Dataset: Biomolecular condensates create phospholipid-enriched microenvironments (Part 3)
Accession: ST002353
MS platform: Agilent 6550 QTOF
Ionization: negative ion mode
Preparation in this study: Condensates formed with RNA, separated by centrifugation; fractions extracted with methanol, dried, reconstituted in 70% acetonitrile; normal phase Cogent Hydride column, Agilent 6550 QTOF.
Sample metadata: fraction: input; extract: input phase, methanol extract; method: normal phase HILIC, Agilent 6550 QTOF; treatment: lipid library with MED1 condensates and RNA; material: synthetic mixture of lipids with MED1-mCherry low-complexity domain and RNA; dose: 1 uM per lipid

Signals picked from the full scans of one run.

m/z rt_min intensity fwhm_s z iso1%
461.016 8.79 7.3e3 13 - -
680.450 8.81 3.3e4 11 1 43
185.117 8.81 8.9e3 29 - -
159.067 8.83 3.1e4 30 - -
718.396 8.83 1.4e4 11 - -
460.019 8.83 1.0e4 15 - -
243.061 8.83 9.8e3 6 - -
227.165 8.83 9.6e3 9 - -
129.056 8.84 1.7e4 72 - -
418.027 8.84 1.2e4 33 - -
143.076 8.84 1.1e4 11 - -
199.134 8.84 1.1e4 53 - -
324.025 8.84 1.0e4 27 - -
265.146 8.86 1.7e4 68 - -
261.028 8.86 1.2e4 9 - -
187.096 8.86 1.1e4 26 - -
353.212 8.86 1.0e4 32 - -
231.003 8.86 8.8e3 13 - -
154.015 8.86 8.5e3 9 - -
401.020 8.86 7.1e3 25 - -
366.019 8.86 6.6e3 9 - -
452.875 8.86 6.6e3 9 - -
481.019 8.86 6.3e3 23 - -
194.089 8.86 6.2e3 18 - -
61.988 8.88 3.0e4 117 - -
171.102 8.88 2.0e4 44 - -
305.999 8.88 1.8e4 16 - -
101.061 8.88 1.4e4 55 - -
143.074 8.88 1.2e4 53 - -
261.033 8.88 1.1e4 15 - -
201.076 8.88 1.1e4 11 - -
146.989 8.88 1.0e4 53 - -
307.005 8.88 9.6e3 33 - -
376.025 8.88 9.3e3 35 - -
191.003 8.88 9.3e3 19 - -
204.992 8.88 8.8e3 25 - -
257.139 8.88 8.6e3 51 - -
314.067 8.88 7.6e3 10 - -
201.113 8.88 7.3e3 17 - -
272.012 8.88 6.9e3 9 - -
531.011 8.88 6.3e3 5 - -
287.045 8.88 5.6e3 6 - -
88.040 8.89 3.4e4 16 - -
161.045 8.89 1.5e4 8 - -
302.998 8.89 1.4e4 42 - -
156.030 8.89 1.2e4 13 - -
351.006 8.89 1.2e4 8 - -
204.016 8.89 1.1e4 13 - -
343.016 8.89 1.1e4 43 - -
508.045 8.89 1.0e4 35 - -
385.001 8.89 9.4e3 18 - -
276.038 8.89 7.7e3 11 - -
320.021 8.89 7.3e3 6 - -
169.957 8.89 7.3e3 4 - -
252.133 8.89 7.2e3 7 - -
381.013 8.89 7.1e3 16 - -
212.980 8.89 7.0e3 26 - -
491.006 8.89 6.7e3 6 - -
372.022 8.89 6.5e3 11 - -
378.016 8.89 6.4e3 7 - -
265.011 8.89 6.1e3 9 - -
444.023 8.89 5.7e3 8 - -
342.020 8.91 1.9e4 51 - -
301.029 8.91 1.8e4 20 - -
321.001 8.91 1.1e4 34 - -
305.010 8.91 8.9e3 5 - -
237.000 8.91 7.7e3 24 - -
281.068 8.91 6.6e3 16 - -
286.003 8.91 6.6e3 4 - -
450.023 8.91 6.5e3 16 - -
128.998 8.91 6.0e3 16 - -
114.934 8.91 5.9e3 12 - -
416.023 8.91 5.9e3 11 - -
173.047 8.93 1.9e4 6 - -
330.892 8.93 1.8e4 51 - -
227.040 8.93 1.4e4 54 - -
153.056 8.93 1.3e4 55 - -
269.213 8.93 9.4e3 12 - -
204.067 8.93 9.0e3 10 - -
367.213 8.93 7.9e3 24 - -
139.999 8.93 7.6e3 24 - -
209.154 8.93 7.4e3 24 - -
199.016 8.93 6.9e3 4 - -
359.045 8.93 6.8e3 9 - -
505.016 8.93 6.7e3 25 - -
319.008 8.94 1.8e4 8 - -
236.141 8.94 1.7e4 69 - -
287.008 8.94 8.8e3 28 - -
980.018 8.94 8.8e3 52 - -
112.937 8.94 6.4e3 13 - -
479.017 8.94 6.1e3 13 - -
176.997 8.96 2.0e4 25 - -
708.085 8.96 1.6e4 68 1 48
210.006 8.96 1.3e4 19 - -
418.075 8.96 1.2e4 38 - -
707.009 8.96 1.0e4 14 - -
338.014 8.96 8.4e3 8 - -
337.205 8.96 8.3e3 27 - -
730.992 8.96 7.1e3 5 - -
617.046 8.96 6.8e3 15 - -
